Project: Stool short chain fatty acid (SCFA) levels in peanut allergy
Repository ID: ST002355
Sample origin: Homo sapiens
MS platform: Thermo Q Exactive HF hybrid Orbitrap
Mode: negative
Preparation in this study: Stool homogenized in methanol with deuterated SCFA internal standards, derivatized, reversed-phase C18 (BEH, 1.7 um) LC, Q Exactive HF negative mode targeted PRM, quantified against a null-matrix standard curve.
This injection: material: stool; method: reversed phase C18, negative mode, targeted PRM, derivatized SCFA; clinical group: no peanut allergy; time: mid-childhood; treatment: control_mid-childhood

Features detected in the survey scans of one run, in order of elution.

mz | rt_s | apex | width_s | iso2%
366.8882 | 351 | 7.2e3 | 9 | -
279.9551 | 351 | 1.5e4 | 35 | -
181.0162 | 351 | 1.2e4 | 4 | -
363.8701 | 351 | 9.1e3 | 13 | -
156.8944 | 351 | 8.5e3 | 10 | -
241.8923 | 351 | 7.3e3 | 43 | -
199.9210 | 351 | 6.2e3 | 2 | -
183.9127 | 351 | 5.7e3 | 3 | -
294.0738 | 351 | 1.6e4 | 4 | -
235.9902 | 351 | 1.3e4 | 3 | -
219.9312 | 351 | 7.5e3 | 16 | -
214.9485 | 351 | 7.5e3 | 17 | -
377.8446 | 351 | 6.5e3 | 3 | -
284.9324 | 351 | 5.7e3 | 2 | -
314.8745 | 351 | 5.5e3 | 5 | -
231.9556 | 351 | 5.4e3 | 6 | -
174.9971 | 352 | 2.6e4 | 3 | -
199.8993 | 352 | 1.4e4 | 6 | -
237.9246 | 352 | 8.8e3 | 34 | -
152.9247 | 352 | 8.4e3 | 40 | -
218.9703 | 352 | 7.8e3 | 52 | -
207.9846 | 352 | 6.9e3 | 5 | -
315.8643 | 352 | 6.2e3 | 26 | -
270.9490 | 352 | 5.9e3 | 2 | -
249.0307 | 352 | 5.8e3 | 5 | -
250.8844 | 352 | 5.5e3 | 3 | -
282.8801 | 352 | 5.1e3 | 5 | -
191.9315 | 352 | 1.4e4 | 64 | -
350.8589 | 352 | 7.6e3 | 29 | -
355.8940 | 352 | 5.6e3 | 15 | -
291.8656 | 352 | 6.7e3 | 45 | -
288.9150 | 352 | 5.8e3 | 27 | -
348.8598 | 352 | 5.6e3 | 24 | -
160.9148 | 352 | 5.5e3 | 3 | -
400.9100 | 353 | 7.1e3 | 9 | -
345.8648 | 353 | 6.4e3 | 15 | -
390.8926 | 353 | 5.6e3 | 2 | -
370.8873 | 353 | 1.8e4 | 66 | -
235.8617 | 353 | 1.4e4 | 8 | -
192.9707 | 353 | 7.0e3 | 21 | -
347.1507 | 353 | 6.5e3 | 1 | -
317.8927 | 353 | 6.1e3 | 18 | -
182.9212 | 353 | 2.1e4 | 4 | -
174.9978 | 353 | 1.5e4 | 6 | -
488.8296 | 353 | 1.4e4 | 54 | -
180.8122 | 353 | 1.1e4 | 14 | -
389.8924 | 353 | 9.2e3 | 29 | -
286.9127 | 353 | 7.5e3 | 63 | -
207.8778 | 353 | 6.6e3 | 36 | -
158.0145 | 353 | 6.4e3 | 47 | -
380.9235 | 353 | 6.2e3 | 4 | -
156.9151 | 353 | 6.1e3 | 8 | -
392.8471 | 353 | 4.9e3 | 5 | -
417.9258 | 353 | 1.1e4 | 3 | -
287.9062 | 353 | 1.0e4 | 28 | -
157.0863 | 353 | 7.7e3 | 48 | -
360.9750 | 353 | 7.0e3 | 32 | -
178.9937 | 353 | 7.0e3 | 21 | -
310.8582 | 353 | 5.6e3 | 1 | -
169.0864 | 353 | 4.8e3 | 5 | -
182.8100 | 353 | 4.6e3 | 2 | -
173.1179 | 354 | 7.0e3 | 8 | -
198.9223 | 354 | 5.4e3 | 6 | -
252.0992 | 354 | 9.2e3 | 4 | -
162.8384 | 354 | 6.9e3 | 61 | -
355.8559 | 354 | 6.4e3 | 10 | -
207.0510 | 354 | 5.6e3 | 6 | -
196.9466 | 354 | 9.7e3 | 43 | -
489.8302 | 354 | 6.2e3 | 6 | -
186.9336 | 354 | 5.5e3 | 12 | -
259.0285 | 354 | 1.3e4 | 3 | -
301.9347 | 354 | 9.6e3 | 10 | -
159.8932 | 354 | 8.0e3 | 17 | -
458.8627 | 354 | 7.6e3 | 31 | -
242.8761 | 355 | 7.7e3 | 23 | -
166.0139 | 355 | 7.3e3 | 8 | -
272.9447 | 355 | 6.1e3 | 10 | -
342.8254 | 355 | 5.3e3 | 1 | -
199.0973 | 355 | 5.0e3 | 3 | -
460.8576 | 355 | 5.0e3 | 3 | -
265.8903 | 355 | 1.7e4 | 67 | -
267.8484 | 355 | 5.7e3 | 6 | -
159.9812 | 355 | 5.4e3 | 2 | -
390.8927 | 355 | 5.1e3 | 20 | -
280.9386 | 355 | 4.9e3 | 2 | -
180.8130 | 355 | 9.9e3 | 11 | -
287.9131 | 355 | 6.0e3 | 4 | -
220.9129 | 355 | 5.7e3 | 10 | -
292.8708 | 355 | 5.2e3 | 6 | -
182.9209 | 356 | 2.1e4 | 3 | -
199.8990 | 356 | 1.1e4 | 2 | -
235.9924 | 356 | 8.2e3 | 7 | -
181.0171 | 356 | 7.8e3 | 5 | -
333.8957 | 356 | 6.9e3 | 12 | -
194.9664 | 356 | 6.2e3 | 14 | -
363.8893 | 356 | 5.6e3 | 1 | -
174.9144 | 356 | 2.6e4 | 9 | -
180.9291 | 356 | 1.3e4 | 8 | -
481.8775 | 356 | 7.3e3 | 6 | -
248.8912 | 356 | 5.7e3 | 9 | -
264.9289 | 356 | 4.6e3 | 4 | -
239.1231 | 356 | 6.9e3 | 20 | -
392.8471 | 356 | 5.6e3 | 8 | -
377.8443 | 356 | 5.6e3 | 3 | -
365.9028 | 356 | 5.1e3 | 4 | -
267.8872 | 357 | 6.2e3 | 16 | -
276.9226 | 357 | 5.6e3 | 10 | -
356.9246 | 357 | 5.2e3 | 7 | -
181.9372 | 357 | 1.1e4 | 11 | -
199.8992 | 357 | 1.0e4 | 2 | -
464.8794 | 357 | 6.8e3 | 61 | -
261.8928 | 357 | 6.1e3 | 3 | -
341.0896 | 357 | 1.8e4 | 4 | -
396.8826 | 357 | 7.6e3 | 17 | -
387.0956 | 357 | 6.4e3 | 3 | -
171.9405 | 357 | 5.2e3 | 9 | -
294.0737 | 358 | 8.2e3 | 3 | -
303.9325 | 358 | 5.6e3 | 3 | -
174.9335 | 358 | 4.8e3 | 6 | -
200.9975 | 358 | 2.6e4 | 4 | -
405.0671 | 358 | 1.1e4 | 3 | -
327.0508 | 358 | 7.3e3 | 3 | -
216.9371 | 358 | 5.2e3 | 21 | -
298.8966 | 358 | 4.8e3 | 1 | -
196.9435 | 358 | 4.7e3 | 5 | -
265.9110 | 358 | 8.6e3 | 43 | -
323.9097 | 358 | 7.6e3 | 57 | -
447.9103 | 358 | 5.9e3 | 11 | -
324.9431 | 358 | 5.8e3 | 7 | -
166.0135 | 358 | 5.5e3 | 3 | -
232.7641 | 358 | 5.3e3 | 4 | -
309.8801 | 358 | 5.2e3 | 1 | -
226.1106 | 358 | 4.7e3 | 4 | -
282.8802 | 358 | 4.6e3 | 7 | -
416.2425 | 359 | 7.8e3 | 2 | -
284.9325 | 359 | 5.6e3 | 7 | -
256.9374 | 359 | 5.5e3 | 3 | -
169.0500 | 359 | 8.0e3 | 35 | -
287.9132 | 359 | 5.7e3 | 7 | -
153.9812 | 359 | 5.5e3 | 7 | -
483.8551 | 359 | 5.2e3 | 3 | -
324.9087 | 359 | 5.2e3 | 3 | -
492.8065 | 359 | 5.0e3 | 3 | -
344.9797 | 359 | 4.9e3 | 7 | -
154.9275 | 359 | 4.6e3 | 3 | -
199.8991 | 359 | 1.1e4 | 2 | -
192.9324 | 359 | 6.1e3 | 7 | -
177.9517 | 359 | 5.6e3 | 53 | -
293.1262 | 359 | 4.9e3 | 2 | -
377.8445 | 359 | 5.2e3 | 6 | -
174.9159 | 360 | 1.0e4 | 3 | -
481.8776 | 360 | 5.8e3 | 7 | -
165.9300 | 360 | 4.6e3 | 2 | -
265.8514 | 360 | 8.7e3 | 61 | -
182.8996 | 360 | 7.9e3 | 11 | -
482.8783 | 360 | 4.8e3 | 3 | -
169.0864 | 360 | 4.7e3 | 4 | -
174.9961 | 360 | 2.4e4 | 9 | -
235.9899 | 360 | 1.3e4 | 7 | -
181.0153 | 360 | 1.2e4 | 9 | -
278.9715 | 360 | 7.2e3 | 57 | -
166.0138 | 360 | 6.3e3 | 4 | -
249.0307 | 360 | 5.4e3 | 43 | -
320.8915 | 360 | 4.7e3 | 5 | -
435.8948 | 360 | 4.7e3 | 4 | -
360.1322 | 360 | 2.3e4 | 2 | -
182.9212 | 360 | 2.3e4 | 20 | -
273.9237 | 360 | 9.0e3 | 63 | -
366.8882 | 360 | 6.1e3 | 5 | -
196.9436 | 360 | 5.6e3 | 5 | -
240.9250 | 360 | 5.3e3 | 13 | -
292.8709 | 360 | 4.6e3 | 5 | -
264.9097 | 360 | 4.6e3 | 9 | -
475.8606 | 361 | 5.1e3 | 4 | -
240.9031 | 361 | 4.8e3 | 6 | -
239.9352 | 361 | 4.6e3 | 2 | -
199.8992 | 361 | 9.7e3 | 2 | -
423.8437 | 361 | 5.3e3 | 13 | -
271.9023 | 361 | 4.7e3 | 4 | -
280.9387 | 361 | 4.6e3 | 2 | -
197.9228 | 362 | 9.3e3 | 63 | -
443.8319 | 362 | 7.8e3 | 18 | -
420.8604 | 362 | 7.2e3 | 62 | -
289.8908 | 362 | 5.4e3 | 4 | -
173.1179 | 362 | 5.2e3 | 22 | -
369.0960 | 362 | 5.9e3 | 2 | -
199.0973 | 362 | 4.9e3 | 3 | -
193.9319 | 362 | 4.9e3 | 4 | -
422.9458 | 362 | 4.7e3 | 9 | -
261.8928 | 362 | 5.3e3 | 10 | -
441.8936 | 362 | 4.9e3 | 4 | -
172.9821 | 363 | 8.2e3 | 63 | -
421.8432 | 363 | 5.2e3 | 5 | -
192.9324 | 363 | 4.9e3 | 8 | -
159.8862 | 363 | 4.7e3 | 4 | -
228.9942 | 363 | 6.1e3 | 18 | -
256.9374 | 363 | 5.6e3 | 9 | -
363.8764 | 363 | 4.9e3 | 2 | -
314.8745 | 363 | 5.6e3 | 9 | -
193.9264 | 363 | 4.9e3 | 5 | -
